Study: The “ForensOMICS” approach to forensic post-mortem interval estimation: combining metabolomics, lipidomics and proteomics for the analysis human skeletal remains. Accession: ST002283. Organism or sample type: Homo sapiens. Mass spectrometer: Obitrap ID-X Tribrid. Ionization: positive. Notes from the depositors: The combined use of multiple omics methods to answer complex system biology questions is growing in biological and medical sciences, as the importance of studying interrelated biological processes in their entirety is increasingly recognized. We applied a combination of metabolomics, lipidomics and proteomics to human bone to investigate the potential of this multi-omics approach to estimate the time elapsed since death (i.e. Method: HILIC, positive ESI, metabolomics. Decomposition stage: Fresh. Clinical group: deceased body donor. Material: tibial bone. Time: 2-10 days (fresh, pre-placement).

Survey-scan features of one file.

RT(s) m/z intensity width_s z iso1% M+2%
148 584.899 6.1e4 4 2 80 -
148 602.913 5.2e4 4 - - -
148 690.994 4.8e4 11 - - -
148 346.258 1.2e5 4 - - -
148 759.179 9.6e4 5 3 139 -
148 603.164 7.6e4 4 - - -
148 574.143 7.1e4 4 - - -
148 757.033 6.2e4 16 - - -
148 328.247 6.1e4 4 - - -
148 308.221 5.7e4 3 - - -
148 573.892 5.5e4 6 - - -
149 209.138 2.2e5 7 - - -
149 508.324 1.4e5 7 - - -
149 603.665 9.4e4 4 - - -
149 797.873 9.1e4 4 - - -
149 708.510 8.5e4 13 1 36 -
149 324.201 7.9e4 4 - - -
149 536.402 7.4e4 24 - - -
149 797.496 7.3e4 11 - - -
149 401.261 7.1e4 16 - - -
149 798.207 6.5e4 6 - - -
149 371.227 6.3e4 14 - - -
149 773.854 5.8e4 4 - - -
149 562.886 5.4e4 7 - - -
149 710.447 4.7e4 5 - - -
149 368.240 4.6e4 2 - - -
150 614.170 5.5e4 4 - - -
150 581.701 7.9e4 10 - - -
151 173.459 2.5e5 3 - - -
151 524.450 6.4e4 16 - - -
151 819.509 6.4e4 12 - - -
151 305.116 6.3e4 3 - - -
151 503.311 5.2e4 3 - - -
151 722.508 4.8e4 16 - - -
152 905.693 9.0e4 14 - - -
152 328.195 6.3e4 3 - - -
152 372.222 6.1e4 4 - - -
152 663.452 9.2e4 6 - - -
152 519.040 8.9e4 2 - - -
152 506.391 7.8e4 10 - - -
152 238.118 7.2e4 2 - - -
152 514.389 6.2e4 13 - - -
152 251.184 6.1e4 24 - - -
152 380.337 5.2e4 10 - - -
152 108.055 5.0e4 6 - - -
153 243.119 2.2e5 3 - - -
153 238.164 2.1e5 3 - - -
153 221.138 7.4e4 2 - - -
153 326.377 2.9e5 11 - - -
153 860.664 2.5e5 6 - - -
153 728.586 1.8e5 8 - - -
153 338.193 1.7e5 3 - - -
153 858.600 1.6e5 3 - - -
153 640.534 1.6e5 5 - - -
153 558.415 1.4e5 4 - - -
153 203.971 1.3e5 2 - - -
153 949.720 1.3e5 14 - - -
153 528.405 1.2e5 16 - - -
153 332.330 1.1e5 6 - - -
153 552.482 1.1e5 6 - - -
153 660.984 1.1e5 23 - - -
153 964.711 1.1e5 17 - - -
153 569.349 9.9e4 2 - - -
153 416.248 9.9e4 3 - - -
153 719.464 9.8e4 3 - - -
153 616.958 9.5e4 3 - - -
153 186.221 9.4e4 10 - - -
153 700.555 9.1e4 10 - - -
153 568.477 8.5e4 6 - - -
153 612.503 8.3e4 20 - - -
153 773.616 8.1e4 18 - - -
153 244.997 8.1e4 3 - - -
153 496.420 7.7e4 6 - - -
153 877.662 7.6e4 16 - - -
153 275.146 7.3e4 2 - - -
153 804.487 6.7e4 3 - - -
153 525.323 6.2e4 3 - - -
153 921.689 6.2e4 18 - - -
153 892.539 5.9e4 17 - - -
153 547.337 5.9e4 2 - - -
153 833.636 5.7e4 11 - - -
153 228.195 5.7e4 5 - - -
153 614.482 5.6e4 18 - - -
153 760.461 4.9e4 10 - - -
153 377.326 4.6e4 16 - - -
154 241.988 1.9e5 2 - - -
154 374.265 7.4e4 2 - - -
154 675.438 5.5e4 2 - - -
155 304.299 2.6e5 6 - - -
155 253.164 2.0e5 4 - - -
155 240.159 2.0e5 3 - - -
155 318.226 1.7e5 3 - - -
155 346.258 1.7e5 3 - - -
155 624.454 1.6e5 20 - - -
155 228.159 1.3e5 2 - - -
155 316.211 1.2e5 3 - - -
155 482.404 1.2e5 32 - - -
155 366.225 1.1e5 3 - - -
155 328.247 1.1e5 3 - - -
155 356.181 1.0e5 4 - - -
155 443.286 9.7e4 3 - - -
155 472.983 9.4e4 2 - - -
155 512.414 7.3e4 6 - - -
156 317.210 3.4e5 3 1 22 -
156 335.221 3.2e5 3 - - -
156 516.006 3.0e5 2 - - -
156 330.201 2.7e5 3 - - -
156 271.164 2.6e5 3 - - -
156 257.149 2.5e5 3 - - -
156 366.163 2.5e5 5 - - -
156 503.012 2.3e5 2 - - -
156 284.160 2.1e5 3 - - -
156 356.217 2.1e5 3 - - -
156 443.249 2.0e5 2 - - -
156 369.226 2.0e5 4 - - -
156 402.233 1.9e5 2 - - -
156 393.225 1.7e5 3 - - -
156 267.094 1.6e5 5 - - -
156 308.221 1.6e5 4 - - -
156 359.221 1.5e5 2 - - -
156 312.154 1.4e5 3 - - -
156 353.231 1.4e5 3 - - -
156 231.097 1.4e5 2 - - -
156 245.149 1.4e5 2 - - -
156 367.210 1.4e5 4 - - -
156 474.290 1.3e5 5 - - -
156 386.238 1.3e5 3 - - -
156 373.208 1.3e5 3 - - -
156 116.070 1.3e5 3 - - -
156 920.685 1.2e5 22 - - -
156 429.233 1.2e5 2 - - -
156 324.216 1.1e5 3 - - -
156 430.264 1.1e5 5 - - -
156 342.165 1.1e5 2 - - -
156 528.302 1.0e5 2 - - -
156 189.123 1.0e5 2 - - -
156 341.210 1.0e5 3 - - -
156 441.270 1.0e5 5 - - -
156 350.170 9.7e4 3 - - -
156 226.143 9.5e4 3 - - -
156 354.201 9.4e4 2 - - -
156 383.228 9.3e4 7 - - -
156 393.142 9.2e4 3 - - -
156 342.201 9.1e4 3 - - -
156 235.117 9.0e4 2 - - -
156 311.221 9.0e4 3 - - -
156 297.190 8.6e4 5 - - -
156 309.205 8.6e4 3 - - -
156 201.159 8.3e4 2 - - -
156 993.746 8.0e4 20 - - -
156 156.101 7.3e4 3 - - -
156 474.980 6.8e4 2 - - -
156 387.260 6.6e4 2 - - -
156 391.210 6.3e4 5 - - -
156 369.212 5.9e4 3 - - -
156 168.101 5.2e4 2 - - -
156 438.297 4.7e4 2 - - -
156 227.138 3.4e5 3 - - -
156 182.080 3.3e5 3 - - -
156 211.143 3.2e5 3 1 15 -
156 186.112 3.0e5 3 - - -
156 256.165 2.6e5 3 - - -
156 333.205 2.5e5 4 - - -
156 450.320 2.4e5 3 - - -
156 342.227 2.3e5 3 - - -
156 333.154 2.2e5 3 - - -
156 385.207 2.0e5 3 - - -
156 312.191 1.8e5 3 - - -
156 359.192 1.6e5 2 - - -
156 500.306 1.6e5 2 - - -
156 293.160 1.6e5 3 - - -
156 404.264 1.5e5 5 - - -
156 271.128 1.5e5 3 - - -
156 268.128 1.4e5 3 - - -
156 299.200 1.4e5 4 - - -
156 362.253 1.4e5 4 - - -
156 229.118 1.4e5 3 - - -
156 786.596 1.3e5 2 - - -
156 390.284 1.3e5 3 - - -
156 270.144 1.3e5 5 - - -
156 409.219 1.2e5 5 - - -
156 300.154 1.2e5 4 - - -
156 361.236 1.1e5 6 - - -
156 357.144 1.1e5 2 - - -
156 121.966 1.1e5 5 - - -
156 293.210 1.0e5 3 - - -
156 300.289 1.0e5 2 - - -
156 388.268 9.5e4 3 - - -
156 169.097 9.0e4 4 - - -
156 103.955 8.9e4 6 - - -
156 334.237 8.7e4 2 - - -
156 399.223 8.5e4 3 - - -
156 229.154 7.9e4 6 - - -
156 275.200 7.7e4 2 - - -
156 415.218 7.6e4 4 - - -
156 360.237 7.1e4 2 - - -
156 387.238 6.8e4 3 - - -
156 315.194 6.3e4 4 - - -
156 297.154 5.7e4 3 - - -
156 449.275 5.1e4 2 - - -
